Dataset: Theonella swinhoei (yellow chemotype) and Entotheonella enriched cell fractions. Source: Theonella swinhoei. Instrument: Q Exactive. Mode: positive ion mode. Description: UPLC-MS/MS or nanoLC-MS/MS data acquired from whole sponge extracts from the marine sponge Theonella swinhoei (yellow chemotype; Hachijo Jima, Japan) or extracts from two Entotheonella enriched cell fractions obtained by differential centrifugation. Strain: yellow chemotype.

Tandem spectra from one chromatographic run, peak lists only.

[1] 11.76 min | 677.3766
mz <- c(113.0601, 133.0860, 359.0281, 105.0339, 177.1123, 167.0703, 114.0633, 173.0597, 239.0952, 134.0894)
intensity <- c(999, 610, 154, 127, 104, 81, 80, 71, 60, 59)

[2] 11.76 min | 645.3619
mz <- c(113.0601, 133.0860, 105.0339, 165.0729, 151.0754, 255.1381, 285.1121, 143.0598, 241.0859, 195.0806)
intensity <- c(999, 789, 550, 290, 179, 167, 146, 126, 125, 125)

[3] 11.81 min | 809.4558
mz <- c(113.0600, 133.0860, 167.0703, 299.0613, 173.0595, 177.1121, 285.0095, 203.1069, 114.0633, 239.0926)
intensity <- c(999, 646, 183, 142, 105, 94, 94, 84, 77, 73)

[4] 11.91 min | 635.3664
mz <- c(113.0600, 89.0603, 133.0860, 219.1377, 281.1746, 191.1427, 209.1533, 163.1480, 114.0633, 237.1483)
intensity <- c(999, 844, 454, 281, 186, 173, 107, 98, 85, 75)

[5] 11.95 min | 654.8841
mz <- c(113.0601, 133.0861, 219.1381, 177.1125, 105.0340, 281.1747, 114.0630, 173.0600, 191.1430, 197.1167)
intensity <- c(999, 791, 152, 134, 131, 97, 74, 72, 69, 67)

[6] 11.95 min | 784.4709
mz <- c(113.0601, 133.0860, 219.1380, 281.1744, 177.1122, 237.1481, 191.1429, 209.1536, 309.1690, 179.1064)
intensity <- c(999, 954, 415, 406, 195, 164, 153, 147, 142, 97)

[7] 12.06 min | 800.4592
mz <- c(113.0600, 133.0860, 173.0597, 367.2146, 167.0705, 255.1381, 177.1120, 277.1814, 114.0633, 239.1276)
intensity <- c(999, 551, 155, 141, 93, 93, 84, 77, 76, 76)

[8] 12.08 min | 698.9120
mz <- c(113.0601, 133.0860, 105.0339, 241.1431, 177.1123, 173.0598, 197.1175, 114.0633, 179.1065, 219.1379)
intensity <- c(999, 586, 135, 98, 95, 85, 84, 73, 63, 60)

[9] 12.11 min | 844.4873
mz <- c(133.0860, 173.0597, 367.2148, 167.0706, 177.1123, 239.1274, 241.1427, 277.1817, 255.1382, 413.1985)
intensity <- c(999, 309, 289, 237, 222, 165, 151, 132, 126, 124)

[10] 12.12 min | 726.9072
mz <- c(113.0601, 133.0861, 105.0339, 167.0704, 173.0598, 197.1169, 241.1430, 114.0634, 177.1123, 179.1066)
intensity <- c(999, 402, 108, 83, 81, 78, 74, 71, 61, 55)

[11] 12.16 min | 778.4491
mz <- c(113.0601, 133.0860, 367.2116, 255.1379, 177.1124, 209.1332, 173.0599, 239.1269, 277.1800, 211.1483)
intensity <- c(999, 681, 279, 247, 146, 129, 127, 124, 122, 117)

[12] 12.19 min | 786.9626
mz <- c(113.0601, 133.0860, 173.0598, 177.1122, 241.1429, 114.0633, 179.1066, 167.0700, 175.0755, 197.1168)
intensity <- c(999, 569, 133, 107, 90, 78, 72, 71, 69, 64)

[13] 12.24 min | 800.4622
mz <- c(113.0601, 133.0861, 367.2126, 277.1808, 368.2155, 173.0597, 167.0703, 323.1837, 241.1425, 239.1268)
intensity <- c(999, 541, 445, 231, 140, 129, 115, 105, 104, 99)

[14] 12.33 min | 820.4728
mz <- c(255.1378, 133.0860, 209.1326, 237.1279, 199.0754, 327.1585, 256.1409, 211.1485, 367.2115, 265.1218)
intensity <- c(999, 936, 847, 340, 331, 286, 241, 219, 214, 203)

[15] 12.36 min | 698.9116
mz <- c(113.0600, 133.0860, 105.0339, 241.1429, 197.1172, 173.0596, 177.1122, 114.0633, 179.1065, 167.0702)
intensity <- c(999, 448, 132, 108, 97, 78, 76, 74, 70, 47)

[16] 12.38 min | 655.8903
mz <- c(113.0601, 133.0860, 105.0339, 114.0633, 173.0597, 177.1124, 167.0704, 197.1175, 241.1411, 169.1014)
intensity <- c(999, 452, 132, 77, 73, 68, 58, 53, 51, 44)

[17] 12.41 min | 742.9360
mz <- c(113.0601, 133.0860, 299.0614, 105.0340, 241.1431, 167.0556, 173.0597, 197.1173, 177.1122, 114.0634)
intensity <- c(999, 444, 174, 138, 103, 90, 85, 82, 73, 71)

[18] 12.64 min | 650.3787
mz <- c(113.0601, 133.0860, 239.1275, 105.0339, 241.1431, 197.1172, 167.0703, 173.0598, 175.0755, 106.0523)
intensity <- c(999, 360, 126, 123, 112, 104, 94, 76, 73, 71)

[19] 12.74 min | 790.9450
mz <- c(113.0601, 133.0860, 167.0706, 173.0596, 177.1123, 239.1266, 114.0633, 153.0909, 225.1104, 243.1019)
intensity <- c(999, 557, 145, 104, 100, 74, 70, 63, 59, 56)

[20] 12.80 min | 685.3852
mz <- c(113.0600, 133.0860, 105.0339, 167.0703, 359.0280, 173.0597, 114.0633, 177.1122, 225.1105, 360.0285)
intensity <- c(999, 377, 169, 149, 127, 70, 68, 64, 57, 47)

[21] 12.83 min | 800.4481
mz <- c(255.1377, 113.0601, 133.0860, 173.0598, 345.1693, 301.1434, 237.1275, 256.1411, 135.0805, 227.1433)
intensity <- c(999, 964, 570, 373, 328, 244, 207, 201, 154, 130)

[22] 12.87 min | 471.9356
mz <- c(113.0601, 133.0860, 105.0339, 217.0860, 175.0755, 167.0704, 189.0911, 173.0598, 171.1379, 106.0523)
intensity <- c(999, 333, 176, 137, 112, 103, 88, 80, 72, 65)

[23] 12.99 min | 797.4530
mz <- c(113.0601, 133.0860, 239.1272, 241.1433, 167.0705, 173.0596, 153.0911, 225.1113, 114.0634, 367.2118)
intensity <- c(999, 410, 145, 111, 88, 86, 84, 68, 66, 65)

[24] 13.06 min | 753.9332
mz <- c(113.0601, 133.0861, 239.1276, 105.0340, 153.0910, 241.1433, 167.0703, 173.0599, 114.0634, 197.1174)
intensity <- c(999, 377, 195, 135, 120, 112, 110, 90, 65, 59)

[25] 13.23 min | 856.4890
mz <- c(133.0861, 225.1112, 173.0597, 177.1125, 241.1428, 153.0912, 239.1274, 197.1173, 167.0710, 179.1065)
intensity <- c(999, 261, 255, 172, 163, 150, 148, 130, 114, 108)

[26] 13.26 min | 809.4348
mz <- c(113.0601, 133.0861, 225.1118, 173.0598, 241.1429, 177.1125, 179.1068, 153.0911, 239.1269, 114.0632)
intensity <- c(999, 352, 182, 110, 96, 69, 65, 64, 62, 62)

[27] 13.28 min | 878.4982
mz <- c(133.0860, 177.1126, 173.0598, 167.0701, 239.1262, 149.0595, 241.1423, 153.0913, 179.1063, 379.1744)
intensity <- c(999, 213, 211, 165, 125, 111, 107, 106, 92, 76)

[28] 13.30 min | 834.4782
mz <- c(133.0860, 173.0600, 177.1123, 167.0703, 239.1276, 175.0759, 241.1421, 179.1065, 153.0911, 149.0596)
intensity <- c(999, 230, 168, 159, 130, 126, 117, 107, 106, 87)

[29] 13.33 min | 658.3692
mz <- c(113.0601, 133.0860, 105.0339, 173.0597, 114.0633, 167.0704, 177.1123, 153.0909, 239.1278, 179.1065)
intensity <- c(999, 389, 154, 85, 71, 66, 57, 39, 39, 37)

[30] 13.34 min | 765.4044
mz <- c(113.0600, 225.1119, 133.0860, 163.0753, 114.0633, 179.1066, 135.0805, 181.0858, 173.0597, 241.1432)
intensity <- c(999, 319, 201, 80, 72, 71, 66, 64, 61, 59)

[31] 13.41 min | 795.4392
mz <- c(113.0601, 133.0861, 225.1117, 241.1433, 167.0704, 173.0599, 197.1172, 153.0911, 323.1626, 239.1268)
intensity <- c(999, 369, 155, 147, 130, 90, 83, 79, 77, 75)

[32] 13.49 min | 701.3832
mz <- c(113.0601, 133.0861, 105.0340, 173.0599, 114.0633, 177.1123, 197.0964, 241.1427, 167.0705, 169.1013)
intensity <- c(999, 391, 180, 97, 68, 64, 49, 46, 45, 44)

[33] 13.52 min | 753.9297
mz <- c(113.0601, 133.0860, 105.0339, 167.0704, 241.1431, 173.0598, 225.1115, 114.0633, 153.0910, 323.1634)
intensity <- c(999, 347, 147, 86, 82, 80, 70, 64, 63, 62)

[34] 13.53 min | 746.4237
mz <- c(113.0601, 133.0861, 105.0339, 173.0598, 114.0633, 177.1124, 167.0702, 179.1065, 239.1278, 153.0911)
intensity <- c(999, 402, 161, 87, 72, 65, 64, 45, 41, 40)

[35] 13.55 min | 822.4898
mz <- c(133.0860, 239.1270, 177.1122, 173.0598, 241.1431, 367.2123, 317.2117, 153.0910, 167.0707, 407.2435)
intensity <- c(999, 371, 219, 217, 198, 172, 140, 131, 125, 110)

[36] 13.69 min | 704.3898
mz <- c(113.0601, 133.0860, 105.0339, 114.0633, 167.0704, 173.0597, 177.1122, 179.1067, 197.1171, 239.1273)
intensity <- c(999, 342, 115, 69, 59, 56, 56, 37, 36, 35)

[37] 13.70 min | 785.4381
mz <- c(113.0601, 133.0860, 241.1432, 197.1171, 173.0598, 179.1066, 239.1269, 114.0634, 151.1117, 783.4130)
intensity <- c(999, 316, 166, 113, 105, 97, 81, 64, 58, 53)

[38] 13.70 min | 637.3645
mz <- c(113.0600, 89.0603, 133.0860, 241.1431, 105.0339, 197.1168, 179.1066, 114.0633, 173.0596, 227.1274)
intensity <- c(999, 421, 233, 110, 102, 75, 75, 72, 62, 61)

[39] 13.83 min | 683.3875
mz <- c(113.0601, 133.0861, 105.0339, 359.0282, 114.0634, 167.0703, 173.0597, 177.1123, 223.1484, 153.0910)
intensity <- c(999, 298, 122, 85, 76, 73, 58, 47, 36, 35)

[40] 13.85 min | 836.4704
mz <- c(133.0860, 173.0598, 177.1122, 167.0705, 223.1483, 269.1533, 239.1272, 213.0909, 241.1423, 153.0908)
intensity <- c(999, 219, 203, 194, 168, 148, 145, 122, 120, 110)

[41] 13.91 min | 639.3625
mz <- c(113.0600, 89.0603, 133.0860, 105.0339, 114.0633, 167.0703, 173.0597, 177.1123, 106.0522, 179.1066)
intensity <- c(999, 499, 306, 119, 76, 67, 62, 50, 36, 35)

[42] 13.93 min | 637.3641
mz <- c(113.0600, 89.0603, 133.0860, 241.1431, 105.0339, 197.1170, 179.1065, 114.0632, 173.0596, 151.1116)
intensity <- c(999, 422, 245, 137, 112, 91, 86, 68, 67, 65)

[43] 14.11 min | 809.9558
mz <- c(113.0602, 133.0861, 241.1434, 239.1272, 173.0599, 197.1171, 179.1067, 114.0634, 177.1118, 151.1115)
intensity <- c(999, 325, 177, 155, 108, 73, 73, 68, 63, 49)

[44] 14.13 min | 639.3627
mz <- c(113.0601, 89.0603, 133.0860, 105.0340, 167.0704, 114.0633, 173.0598, 177.1123, 367.2115, 179.1066)
intensity <- c(999, 467, 300, 147, 72, 69, 68, 48, 46, 43)

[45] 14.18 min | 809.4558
mz <- c(113.0601, 133.0861, 239.1273, 241.1430, 197.1167, 173.0598, 179.1066, 114.0633, 177.1117, 167.0704)
intensity <- c(999, 340, 190, 160, 82, 73, 73, 66, 65, 49)

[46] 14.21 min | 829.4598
mz <- c(133.0860, 173.0597, 211.1481, 169.1009, 177.1124, 175.0753, 283.1322, 239.1239, 179.1068, 241.1422)
intensity <- c(999, 349, 241, 205, 196, 182, 175, 158, 152, 145)

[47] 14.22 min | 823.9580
mz <- c(133.0860, 239.1269, 173.0597, 211.1482, 367.2119, 241.1426, 177.1121, 114.0633, 177.0909, 195.1014)
intensity <- c(999, 528, 296, 233, 209, 184, 182, 141, 127, 123)

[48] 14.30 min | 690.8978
mz <- c(113.0601, 133.0860, 211.1481, 105.0339, 327.1591, 173.0597, 255.1380, 177.1123, 114.0632, 169.1013)
intensity <- c(999, 378, 145, 144, 86, 79, 68, 67, 61, 51)

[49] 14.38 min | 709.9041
mz <- c(113.0600, 133.0860, 105.0339, 173.0597, 114.0632, 177.1121, 239.1274, 167.0705, 153.0910, 179.1065)
intensity <- c(999, 330, 155, 91, 57, 50, 49, 48, 40, 34)

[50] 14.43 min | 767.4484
mz <- c(113.0601, 89.0603, 239.1276, 241.1435, 69.0343, 114.0634, 177.0911, 133.0860, 179.1068, 151.1118)
intensity <- c(999, 248, 246, 124, 86, 75, 74, 73, 70, 67)

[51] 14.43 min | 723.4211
mz <- c(113.0600, 239.1275, 89.0603, 241.1435, 69.0342, 177.0910, 114.0634, 149.0962, 133.0860, 179.1067)
intensity <- c(999, 288, 218, 111, 88, 81, 75, 74, 70, 69)

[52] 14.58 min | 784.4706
mz <- c(113.0600, 241.1433, 197.1172, 179.1066, 89.0603, 151.1117, 133.0861, 114.0633, 69.0342, 123.1171)
intensity <- c(999, 299, 290, 257, 231, 187, 80, 72, 68, 62)

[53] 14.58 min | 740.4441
mz <- c(113.0600, 241.1433, 197.1173, 179.1067, 89.0603, 151.1117, 239.1274, 133.0861, 114.0633, 69.0342)
intensity <- c(999, 288, 256, 219, 210, 167, 99, 76, 70, 62)

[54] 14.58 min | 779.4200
mz <- c(113.0601, 133.0860, 173.0598, 367.2118, 241.1426, 239.1285, 177.1125, 167.0707, 114.0633, 197.1176)
intensity <- c(999, 409, 115, 103, 89, 85, 80, 72, 66, 62)

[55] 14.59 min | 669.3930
mz <- c(113.0600, 133.0860, 105.0339, 173.0597, 114.0632, 239.1271, 359.0280, 241.1426, 167.0701, 177.1138)
intensity <- c(999, 269, 130, 76, 74, 68, 54, 47, 47, 40)

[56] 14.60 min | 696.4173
mz <- c(113.0601, 241.1433, 197.1173, 179.1067, 89.0603, 239.1275, 151.1118, 114.0633, 133.0860, 69.0343)
intensity <- c(999, 286, 240, 194, 182, 170, 148, 69, 59, 54)

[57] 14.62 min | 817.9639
mz <- c(113.0602, 133.0861, 173.0599, 167.0706, 241.1427, 211.1483, 177.1126, 197.1178, 114.0633, 169.1010)
intensity <- c(999, 445, 134, 107, 88, 87, 84, 67, 64, 62)

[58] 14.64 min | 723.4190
mz <- c(113.0601, 241.1434, 179.1066, 151.1118, 89.0603, 197.1173, 69.0343, 123.1171, 114.0634, 133.0862)
intensity <- c(999, 307, 175, 170, 166, 157, 73, 70, 65, 55)

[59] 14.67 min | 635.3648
mz <- c(113.0600, 241.1433, 197.1171, 179.1066, 89.0603, 151.1117, 133.0860, 114.0633, 242.1467, 123.1170)
intensity <- c(999, 372, 205, 184, 155, 134, 93, 86, 70, 60)

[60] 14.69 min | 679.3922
mz <- c(113.0600, 241.1432, 179.1066, 197.1172, 151.1117, 89.0603, 123.1171, 114.0634, 69.0342, 169.1222)
intensity <- c(999, 297, 211, 182, 180, 134, 71, 59, 54, 47)

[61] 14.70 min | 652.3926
mz <- c(113.0600, 241.1433, 197.1172, 179.1066, 89.0603, 151.1117, 239.1275, 133.0860, 114.0633, 169.1222)
intensity <- c(999, 313, 297, 221, 197, 149, 108, 63, 63, 55)

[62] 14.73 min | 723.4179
mz <- c(113.0601, 241.1432, 133.0860, 197.1171, 179.1066, 151.1118, 105.0339, 114.0634, 173.0597, 242.1466)
intensity <- c(999, 317, 187, 156, 136, 116, 96, 81, 62, 59)

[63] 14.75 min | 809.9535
mz <- c(113.0601, 133.0861, 241.1433, 173.0599, 197.1177, 179.1068, 177.1125, 239.1286, 114.0634, 167.0704)
intensity <- c(999, 371, 155, 103, 79, 77, 72, 70, 63, 57)

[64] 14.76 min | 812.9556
mz <- c(113.0601, 133.0860, 173.0598, 241.1430, 177.1124, 114.0634, 167.0702, 239.1284, 197.1176, 179.1067)
intensity <- c(999, 382, 161, 100, 76, 71, 70, 61, 57, 54)

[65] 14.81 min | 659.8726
mz <- c(113.0601, 133.0861, 105.0339, 657.3455, 658.3495, 173.0598, 269.1535, 241.1427, 114.0633, 167.0705)
intensity <- c(999, 318, 201, 150, 119, 78, 78, 73, 71, 68)

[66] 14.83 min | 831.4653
mz <- c(133.0861, 173.0598, 177.1123, 167.0705, 241.1427, 175.0757, 179.1067, 239.1274, 153.0912, 197.1172)
intensity <- c(999, 363, 206, 195, 163, 152, 145, 137, 131, 107)

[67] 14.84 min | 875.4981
mz <- c(133.0860, 173.0597, 367.2113, 269.1538, 177.1124, 167.0708, 153.0911, 239.1275, 149.0960, 359.1855)
intensity <- c(999, 319, 289, 241, 218, 194, 187, 148, 141, 140)

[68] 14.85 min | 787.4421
mz <- c(113.0601, 133.0861, 173.0598, 241.1425, 177.1124, 114.0634, 167.0704, 197.1176, 175.0757, 239.1284)
intensity <- c(999, 387, 131, 75, 72, 71, 64, 60, 59, 58)

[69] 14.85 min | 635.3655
mz <- c(113.0600, 241.1433, 89.0603, 179.1066, 197.1172, 151.1117, 133.0860, 105.0340, 69.0342, 123.1171)
intensity <- c(999, 266, 209, 180, 168, 165, 71, 66, 66, 65)

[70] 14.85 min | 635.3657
mz <- c(113.0600, 241.1431, 197.1171, 89.0602, 179.1065, 151.1116, 133.0860, 114.0632, 242.1464, 105.0339)
intensity <- c(999, 387, 247, 213, 202, 170, 117, 97, 75, 69)

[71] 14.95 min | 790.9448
mz <- c(113.0600, 133.0860, 367.2116, 173.0597, 167.0705, 114.0633, 153.0910, 177.1124, 269.1543, 277.1803)
intensity <- c(999, 397, 132, 109, 79, 73, 73, 73, 65, 54)

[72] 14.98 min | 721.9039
mz <- c(113.0600, 133.0860, 105.0339, 241.1430, 173.0597, 239.1271, 114.0632, 197.1172, 179.1065, 151.1116)
intensity <- c(999, 275, 154, 108, 90, 70, 63, 59, 57, 47)

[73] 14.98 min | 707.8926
mz <- c(113.0601, 133.0860, 105.0339, 173.0598, 114.0633, 177.1123, 167.0705, 239.1275, 153.0910, 149.0598)
intensity <- c(999, 347, 206, 133, 67, 60, 55, 45, 42, 41)

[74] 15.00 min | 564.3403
mz <- c(113.0600, 197.1172, 179.1066, 241.1432, 89.0603, 151.1117, 133.0860, 105.0339, 169.1222, 198.1206)
intensity <- c(999, 598, 374, 367, 270, 254, 95, 87, 84, 80)

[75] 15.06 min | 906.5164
mz <- c(133.0860, 173.0598, 167.0706, 177.1126, 239.1272, 175.0753, 153.0909, 367.2122, 219.1010, 241.1427)
intensity <- c(999, 340, 215, 190, 177, 170, 153, 135, 127, 119)

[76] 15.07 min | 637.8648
mz <- c(113.0601, 89.0603, 133.0860, 105.0339, 173.0597, 241.1431, 114.0633, 179.1066, 167.0704, 197.1174)
intensity <- c(999, 410, 254, 183, 87, 79, 72, 67, 66, 66)

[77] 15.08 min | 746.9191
mz <- c(113.0601, 133.0860, 105.0339, 173.0598, 114.0633, 167.0704, 177.1123, 153.0909, 367.2120, 239.1275)
intensity <- c(999, 312, 166, 88, 66, 61, 52, 52, 46, 39)

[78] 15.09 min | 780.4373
mz <- c(113.0601, 133.0860, 173.0598, 239.1273, 241.1428, 367.2123, 114.0633, 177.1125, 167.0705, 197.1177)
intensity <- c(999, 357, 117, 102, 78, 75, 68, 68, 64, 62)

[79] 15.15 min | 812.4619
mz <- c(113.0601, 133.0861, 173.0598, 177.1125, 114.0634, 167.0706, 239.1284, 153.0910, 179.1067, 149.0598)
intensity <- c(999, 343, 170, 68, 66, 64, 49, 48, 42, 39)

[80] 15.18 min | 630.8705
mz <- c(113.0600, 89.0603, 133.0860, 105.0339, 227.2004, 173.0597, 239.1272, 175.0755, 114.0632, 167.0704)
intensity <- c(999, 430, 283, 197, 172, 94, 67, 67, 65, 62)

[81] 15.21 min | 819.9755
mz <- c(113.0601, 133.0860, 173.0598, 239.1271, 367.2116, 167.0705, 177.1124, 114.0634, 241.1426, 179.1066)
intensity <- c(999, 358, 139, 113, 90, 75, 71, 66, 59, 54)

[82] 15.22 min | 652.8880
mz <- c(113.0601, 133.0860, 105.0339, 173.0597, 197.1170, 241.1432, 179.1066, 239.1274, 114.0633, 151.1116)
intensity <- c(999, 256, 182, 108, 103, 102, 76, 72, 71, 55)

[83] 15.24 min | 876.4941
mz <- c(133.0860, 173.0598, 167.0706, 177.1125, 175.0757, 239.1273, 179.1065, 149.0961, 153.0910, 197.1170)
intensity <- c(999, 383, 184, 180, 159, 156, 143, 109, 106, 104)

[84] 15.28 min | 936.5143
mz <- c(133.0860, 173.0597, 239.1269, 241.1429, 177.1126, 167.0703, 179.1066, 169.1013, 153.0911, 197.0962)
intensity <- c(999, 327, 289, 286, 187, 183, 154, 142, 140, 139)

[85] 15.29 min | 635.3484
mz <- c(113.0600, 89.0603, 105.0339, 133.0860, 173.0597, 114.0633, 241.1430, 151.0754, 179.1066, 197.1172)
intensity <- c(999, 388, 215, 210, 78, 66, 63, 49, 48, 45)

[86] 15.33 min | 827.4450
mz <- c(133.0860, 173.0597, 175.0756, 177.1120, 167.0705, 241.1428, 179.1066, 239.1272, 217.0859, 149.0598)
intensity <- c(999, 572, 185, 183, 183, 178, 144, 141, 121, 116)

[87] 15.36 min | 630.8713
mz <- c(113.0600, 89.0603, 133.0860, 105.0339, 227.2004, 173.0597, 114.0633, 239.1271, 179.1066, 228.2039)
intensity <- c(999, 431, 243, 185, 158, 89, 64, 54, 43, 41)

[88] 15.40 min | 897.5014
mz <- c(133.0860, 173.0597, 241.1430, 177.1123, 239.1274, 167.0706, 179.1065, 153.0909, 197.1171, 151.1116)
intensity <- c(999, 344, 329, 208, 187, 172, 151, 147, 146, 127)

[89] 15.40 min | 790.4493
mz <- c(113.0601, 133.0861, 173.0598, 114.0634, 177.1126, 167.0705, 153.0911, 175.0757, 239.1284, 179.1068)
intensity <- c(999, 335, 110, 74, 68, 64, 50, 48, 47, 38)

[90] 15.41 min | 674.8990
mz <- c(113.0601, 133.0860, 105.0339, 173.0597, 227.2004, 114.0632, 239.1277, 177.1122, 167.0705, 241.1427)
intensity <- c(999, 250, 161, 105, 82, 66, 46, 43, 43, 40)

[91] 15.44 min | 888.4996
mz <- c(133.0860, 173.0598, 239.1268, 413.1950, 177.1123, 167.0705, 175.0757, 241.1426, 153.0911, 149.0600)
intensity <- c(999, 507, 330, 260, 199, 189, 183, 175, 170, 161)

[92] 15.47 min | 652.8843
mz <- c(113.0600, 133.0859, 105.0339, 173.0596, 114.0633, 197.1171, 241.1428, 239.1268, 179.1065, 167.0705)
intensity <- c(999, 254, 190, 120, 63, 63, 55, 51, 49, 43)

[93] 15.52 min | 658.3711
mz <- c(113.0601, 133.0860, 105.0339, 173.0597, 114.0633, 167.0705, 227.2004, 177.1123, 175.0755)
intensity <- c(999, 229, 176, 81, 67, 47, 45, 36, 34)

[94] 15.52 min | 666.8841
mz <- c(113.0600, 133.0860, 105.0339, 173.0596, 114.0633, 413.1955, 359.0283, 239.1269, 167.0703, 177.1123)
intensity <- c(999, 237, 186, 74, 66, 54, 46, 44, 43, 41)

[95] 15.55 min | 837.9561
mz <- c(133.0860, 173.0597, 167.0704, 239.1271, 177.1120, 241.1427, 175.0757, 153.0910, 179.1066, 149.0598)
intensity <- c(999, 381, 215, 206, 195, 173, 156, 145, 138, 128)

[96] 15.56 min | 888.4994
mz <- c(133.0861, 173.0598, 241.1427, 367.2115, 177.1123, 239.1275, 167.0708, 179.1068, 175.0756, 197.1171)
intensity <- c(999, 389, 304, 229, 214, 205, 193, 184, 178, 153)

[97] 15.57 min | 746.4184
mz <- c(113.0600, 133.0860, 105.0339, 173.0597, 114.0632, 167.0705, 177.1122, 175.0756, 239.1275, 179.1065)
intensity <- c(999, 277, 153, 113, 69, 52, 49, 43, 38, 35)

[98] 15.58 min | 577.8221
mz <- c(113.0600, 89.0603, 105.0339, 133.0860, 285.1118, 151.0754, 114.0633, 165.0727, 87.0446, 241.0858)
intensity <- c(999, 344, 196, 163, 74, 67, 67, 59, 49, 49)

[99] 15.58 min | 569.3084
mz <- c(113.0600, 89.0602, 105.0339, 133.0860, 227.2003, 151.0753, 114.0633, 165.0727, 285.1120, 173.0597)
intensity <- c(999, 319, 202, 156, 117, 73, 64, 56, 54, 54)

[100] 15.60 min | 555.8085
mz <- c(113.0600, 89.0603, 105.0339, 133.0860, 285.1115, 151.0753, 114.0633, 173.0596, 165.0729, 241.0857)
intensity <- c(999, 313, 205, 155, 81, 75, 66, 64, 56, 56)
